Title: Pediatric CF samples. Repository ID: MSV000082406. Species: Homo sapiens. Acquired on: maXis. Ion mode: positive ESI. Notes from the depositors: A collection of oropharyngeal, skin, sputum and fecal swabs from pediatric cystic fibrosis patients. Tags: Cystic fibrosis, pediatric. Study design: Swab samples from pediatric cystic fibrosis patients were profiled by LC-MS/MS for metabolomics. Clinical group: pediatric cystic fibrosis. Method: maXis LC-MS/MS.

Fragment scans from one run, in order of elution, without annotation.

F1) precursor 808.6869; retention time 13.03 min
119.047, 417
130.056, 497
141.085, 417
145.100, 427
151.090, 487
175.093, 412
175.141, 809
184.070, 532
221.190, 432
226.949, 950
240.093, 407
262.198, 497
283.260, 9999
284.269, 1111
285.266, 422
309.274, 724
337.099, 904
385.349, 422
421.351, 618
455.356, 422
463.358, 407
469.348, 528
524.393, 482
607.461, 1709
636.453, 493
675.490, 1020
706.489, 573
728.591, 402
744.483, 532
749.504, 402
759.628, 432
804.454, 558
805.531, 412
805.582, 1045
806.619, 583
808.689, 2201

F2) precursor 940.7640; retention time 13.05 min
100.116, 679
133.085, 923
135.110, 458
161.110, 470
163.144, 631
198.111, 458
224.153, 512
233.168, 494
235.116, 458
271.267, 726
283.260, 9999
284.261, 2322
307.225, 488
328.299, 536
359.313, 785
377.344, 619
487.320, 512
508.901, 542
522.375, 488
555.463, 530
558.371, 565
560.993, 547
583.896, 720
605.366, 625
613.482, 476
625.512, 488
685.495, 512
770.528, 631
785.549, 583
804.548, 685
811.601, 762
837.653, 500
883.700, 631
938.676, 828
938.749, 714
940.758, 6572

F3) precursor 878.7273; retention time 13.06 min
107.085, 844
124.084, 861
137.134, 870
141.090, 784
158.960, 742
226.944, 2063
227.234, 835
283.262, 835
309.277, 9999
310.278, 1338
333.197, 844
337.099, 1926
355.135, 767
364.285, 784
365.135, 1057
365.213, 835
374.238, 835
381.103, 750
451.401, 767
460.379, 980
523.404, 870
597.427, 861
607.459, 946
607.488, 1756
613.595, 801
675.477, 776
679.511, 801
742.605, 861
744.491, 1449
747.843, 1048
809.573, 904
813.542, 742
875.648, 980
876.583, 810
877.075, 912
878.732, 2071

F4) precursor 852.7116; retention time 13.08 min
117.086, 432
142.116, 311
157.116, 304
161.082, 270
177.106, 314
183.210, 409
187.973, 297
199.095, 297
212.171, 270
223.169, 297
226.949, 473
233.148, 287
239.234, 274
242.916, 368
267.183, 287
283.259, 9999
284.263, 2634
295.225, 290
309.276, 382
320.202, 422
337.109, 470
351.160, 334
372.340, 324
395.376, 331
415.339, 372
539.442, 625
576.420, 274
583.383, 382
595.405, 280
651.457, 284
773.046, 277
811.468, 294
849.684, 882
850.412, 297
850.698, 763
852.712, 4885

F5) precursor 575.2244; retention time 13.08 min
135.002, 521
145.047, 406
225.057, 500
235.088, 401
243.098, 657
255.202, 334
255.227, 359
259.104, 359
261.107, 5502
262.109, 339
270.968, 500
298.259, 370
337.102, 9999
338.107, 2512
365.079, 610
365.134, 3205
366.135, 990
366.170, 339
366.373, 630
572.497, 328
573.483, 375
573.523, 412

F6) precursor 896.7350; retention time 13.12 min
111.113, 289
121.094, 264
133.083, 896
150.099, 264
159.092, 352
160.870, 320
177.110, 796
183.211, 815
219.201, 352
221.137, 638
226.944, 296
233.114, 476
249.146, 264
265.165, 274
271.258, 392
283.260, 9999
284.264, 2391
300.897, 299
308.721, 305
329.244, 267
337.099, 669
365.130, 280
396.324, 358
399.239, 264
459.269, 292
487.323, 339
566.421, 267
585.491, 410
622.412, 317
637.494, 289
682.542, 296
697.499, 308
763.589, 280
801.897, 305
894.762, 345
896.737, 3476

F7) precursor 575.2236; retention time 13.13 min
90.972, 375
133.082, 431
164.029, 281
164.918, 427
178.140, 388
204.912, 290
233.023, 290
236.993, 375
238.942, 358
243.941, 299
259.094, 542
261.108, 5629
261.220, 465
262.110, 1258
263.116, 277
263.155, 687
283.258, 269
309.269, 299
337.101, 9999
338.108, 2695
365.137, 4919
366.137, 1382
367.143, 491
374.344, 256
437.236, 303
486.395, 303
573.499, 345

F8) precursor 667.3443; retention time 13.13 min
121.097, 429
134.086, 496
149.088, 439
151.110, 687
162.990, 537
168.030, 434
221.146, 1100
226.953, 2981
232.128, 434
243.942, 532
244.097, 434
268.152, 501
301.221, 501
321.253, 480
325.199, 4318
325.288, 439
326.159, 496
326.205, 1120
329.320, 480
331.941, 677
337.104, 1683
339.246, 480
351.125, 594
353.077, 889
353.157, 496
353.193, 563
365.040, 454
365.134, 9999
366.136, 697
367.144, 707
370.362, 454
381.269, 439
388.966, 646
650.613, 511
665.508, 646
665.564, 821

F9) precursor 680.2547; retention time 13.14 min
337.102, 4597
338.106, 966
365.134, 9999
366.138, 2588
367.138, 286

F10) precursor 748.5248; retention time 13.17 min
86.090, 453
105.069, 306
164.001, 508
183.207, 371
184.069, 9999
191.177, 321
207.177, 287
226.953, 585
261.218, 386
267.266, 316
307.262, 346
311.292, 730
337.276, 386
361.276, 324
363.183, 291
363.284, 668
387.286, 314
405.851, 314
439.218, 433
495.304, 326
503.834, 309
585.519, 543
605.548, 1656
606.552, 899
607.499, 553
609.518, 356
611.544, 513
620.004, 319
705.484, 1285
706.491, 902
709.378, 321
745.483, 456
745.578, 344
746.517, 673
746.608, 652
748.525, 1515

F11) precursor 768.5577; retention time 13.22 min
113.125, 264
122.099, 277
123.111, 256
131.067, 370
157.117, 277
161.129, 272
164.007, 663
177.107, 592
184.071, 9999
185.137, 323
189.154, 280
203.178, 304
216.916, 288
219.113, 309
222.791, 346
279.225, 267
283.259, 442
293.241, 381
305.240, 395
341.299, 1221
343.312, 267
445.354, 267
481.249, 389
528.293, 269
544.602, 264
563.546, 277
615.364, 315
627.531, 2580
628.529, 925
630.542, 288
709.506, 453
710.510, 573
746.421, 405
748.101, 320
757.463, 277
768.546, 437

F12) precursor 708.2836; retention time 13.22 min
117.089, 582
124.997, 412
133.082, 505
175.131, 574
184.070, 7338
185.072, 937
186.115, 367
274.880, 351
279.233, 388
331.205, 493
343.227, 533
351.222, 406
365.136, 9999
366.139, 1955
371.235, 554
380.247, 414
389.253, 668
409.268, 539
409.767, 925
438.290, 458
445.277, 558
447.292, 1065
448.295, 485
467.306, 1590
496.331, 751
496.821, 602
497.324, 389
505.326, 1037
525.849, 757
563.374, 475
583.381, 580
621.419, 507
679.455, 355
680.468, 580
706.144, 8515
706.482, 8261

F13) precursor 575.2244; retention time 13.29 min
89.055, 263
102.068, 337
124.079, 307
133.081, 841
146.088, 274
157.080, 227
165.081, 254
166.913, 375
167.097, 360
177.112, 519
178.112, 540
232.950, 242
233.071, 602
260.098, 351
261.107, 6625
262.110, 463
264.168, 372
301.206, 289
306.849, 339
306.885, 254
309.189, 213
326.200, 209
327.198, 213
331.164, 224
337.103, 9999
338.106, 2529
339.108, 295
365.134, 4599
366.138, 1119
371.170, 236
375.197, 213
481.252, 236
516.275, 298
533.294, 446
571.654, 345
572.578, 277

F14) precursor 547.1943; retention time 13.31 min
133.082, 386
233.076, 1461
235.100, 283
283.142, 205
337.101, 9999
338.106, 2251

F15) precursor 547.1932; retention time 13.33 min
80.051, 221
233.075, 1709
337.101, 9999
338.105, 1961

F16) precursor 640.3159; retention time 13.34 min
131.067, 204
133.084, 604
134.084, 238
146.089, 465
155.094, 494
177.108, 1248
194.118, 231
221.134, 521
232.129, 217
283.170, 231
288.928, 367
325.195, 9999
326.200, 1429
327.200, 277
337.101, 7641
338.108, 1181
339.118, 287
365.126, 202
366.133, 302
606.370, 217

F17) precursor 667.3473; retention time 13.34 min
124.080, 880
127.110, 570
133.082, 6181
134.092, 581
155.093, 677
157.078, 586
166.086, 745
168.111, 643
175.098, 880
175.142, 677
177.109, 3774
178.112, 547
184.055, 745
199.123, 2729
209.152, 976
219.117, 491
227.198, 507
232.128, 660
238.165, 547
243.146, 1224
246.994, 491
265.159, 1077
283.168, 1037
283.263, 654
287.143, 519
307.154, 654
308.263, 914
325.195, 5756
337.097, 981
353.078, 4067
353.123, 609
353.166, 541
354.082, 1466
365.131, 9999
366.133, 1545
603.516, 525

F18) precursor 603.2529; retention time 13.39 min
89.057, 1828
102.061, 884
102.087, 663
122.031, 723
133.080, 1190
182.028, 663
250.921, 867
257.007, 587
261.104, 2568
262.114, 1734
283.259, 969
300.900, 587
327.057, 731
327.194, 655
336.935, 646
337.096, 672
339.126, 519
365.133, 9999
366.138, 3393
367.108, 646
367.148, 748
409.863, 655
411.845, 791
412.852, 493
417.095, 884
444.228, 825
456.791, 612
472.787, 578
478.977, 536
488.862, 544
490.751, 833
494.735, 493
502.076, 629

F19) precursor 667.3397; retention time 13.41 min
133.087, 1369
170.091, 832
175.092, 809
198.882, 560
205.135, 665
224.878, 776
227.142, 601
237.239, 584
250.948, 881
253.972, 640
265.157, 624
267.094, 817
274.172, 737
310.277, 809
325.197, 3715
326.206, 1185
327.204, 745
337.107, 1905
337.667, 680
338.213, 776
351.133, 1498
353.078, 2322
353.257, 929
355.094, 568
365.134, 9999
366.134, 1745
381.855, 704
482.678, 1097
486.190, 793
490.257, 680
514.805, 601
516.825, 712
572.769, 601
602.727, 657
622.017, 680
657.446, 649

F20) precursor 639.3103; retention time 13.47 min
133.081, 211
156.972, 221
177.105, 206
258.974, 208
269.130, 441
325.198, 9999
326.197, 1410
333.186, 240
337.101, 5898
337.160, 206
338.106, 1527
353.952, 216
357.207, 208
359.871, 245
365.131, 255
525.279, 233

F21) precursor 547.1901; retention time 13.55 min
133.967, 434
149.056, 445
151.979, 298
215.015, 246
233.078, 1431
234.080, 246
250.937, 210
285.056, 315
337.102, 9999
338.109, 2106
339.105, 204
389.091, 353
399.075, 655
404.865, 204
417.084, 662

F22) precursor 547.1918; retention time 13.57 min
133.978, 325
149.058, 449
151.976, 209
184.952, 271
215.019, 413
221.987, 202
233.078, 1004
234.076, 363
337.103, 9999
338.104, 2002
339.103, 252
371.086, 327
378.798, 224
399.068, 804

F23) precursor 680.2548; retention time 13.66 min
337.104, 4528
338.106, 962
365.134, 9999
366.138, 1942
367.140, 249

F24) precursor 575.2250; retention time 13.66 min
105.031, 643
115.069, 312
134.001, 270
149.054, 422
177.971, 258
179.004, 247
217.118, 407
233.072, 304
241.956, 380
261.108, 4016
262.056, 293
262.107, 601
263.107, 285
265.180, 323
267.012, 266
271.755, 312
325.150, 285
337.103, 9999
338.106, 2666
339.212, 285
339.874, 255
355.927, 323
356.008, 445
365.133, 6581
366.132, 1316
383.121, 274
415.013, 297
436.311, 384
472.743, 384
491.221, 331
492.704, 319
502.743, 262
504.808, 255
520.734, 293
523.372, 342
573.027, 327

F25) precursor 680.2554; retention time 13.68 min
337.102, 4257
338.108, 1019
365.133, 9999
366.139, 2496
367.136, 283

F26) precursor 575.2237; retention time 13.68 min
124.069, 415
163.026, 382
163.077, 316
209.030, 280
212.983, 206
233.074, 480
239.001, 265
259.091, 337
261.107, 4538
262.115, 319
263.112, 227
263.159, 218
314.192, 230
337.102, 9999
338.104, 934
339.101, 295
365.134, 3401
366.140, 364
391.044, 206
409.063, 295
410.748, 242
440.716, 256
468.858, 248
478.744, 245
517.849, 265
529.059, 307
554.835, 209

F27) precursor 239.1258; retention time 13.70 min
81.027, 742
105.030, 9999
106.032, 1194
110.946, 874
115.976, 714
144.888, 874
149.983, 733
152.898, 855
163.914, 940
164.076, 705
172.862, 667
183.954, 733
189.868, 658
199.865, 1438
201.856, 742
214.984, 583
226.864, 1382

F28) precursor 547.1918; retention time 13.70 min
133.968, 455
149.056, 204
202.101, 235
209.015, 222
233.079, 1337
233.113, 201
235.077, 204
261.104, 269
285.171, 242
337.102, 9999
338.107, 2761
358.777, 224
399.071, 373
417.084, 292
423.827, 210
453.768, 235
510.109, 251

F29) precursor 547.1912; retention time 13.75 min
233.077, 1007
337.103, 9999
338.103, 2010
339.112, 215
399.069, 226

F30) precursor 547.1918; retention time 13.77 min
133.964, 430
149.056, 207
233.075, 1315
234.081, 265
337.101, 9999
338.104, 1515
339.102, 230
475.717, 212

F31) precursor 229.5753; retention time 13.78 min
81.030, 682
97.984, 652
105.029, 9999
106.032, 606
106.983, 529
113.958, 1449
119.949, 660
124.081, 889
131.014, 529
131.972, 1127
141.063, 652
144.974, 652
148.081, 1166
148.987, 1012
149.057, 8266
149.152, 836
150.062, 698
152.016, 820
153.976, 943
154.979, 867
165.966, 729
165.995, 598
166.948, 751
178.998, 1250
186.102, 506
188.994, 690
194.025, 537
197.007, 575
205.037, 544
210.864, 560
211.929, 1196
214.931, 514
214.981, 491
215.019, 2016
216.027, 690

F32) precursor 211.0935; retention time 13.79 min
77.035, 1357
90.898, 434
105.029, 9999
105.081, 471
106.031, 700
121.085, 607
135.055, 904
141.877, 582
149.059, 1221
152.053, 508
166.907, 551
173.902, 576
188.923, 551
199.044, 749

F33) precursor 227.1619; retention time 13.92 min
77.037, 856
98.959, 648
105.028, 9999
106.033, 1164
107.085, 756
108.951, 665
126.960, 748
127.973, 565
129.970, 806
136.966, 682
149.058, 2252
150.056, 1488
156.886, 557
164.958, 873
166.020, 590
187.993, 557
200.983, 540
202.018, 723
210.918, 532
215.015, 1056
217.091, 640

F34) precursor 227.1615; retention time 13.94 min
77.038, 850
97.964, 683
98.962, 721
105.030, 9999
106.034, 1328
121.045, 948
129.062, 516
133.943, 804
141.970, 470
149.056, 3042
152.899, 577
160.985, 501
168.989, 485
178.995, 781
183.009, 895
194.967, 767
197.976, 577
202.021, 501
215.017, 721
216.919, 478
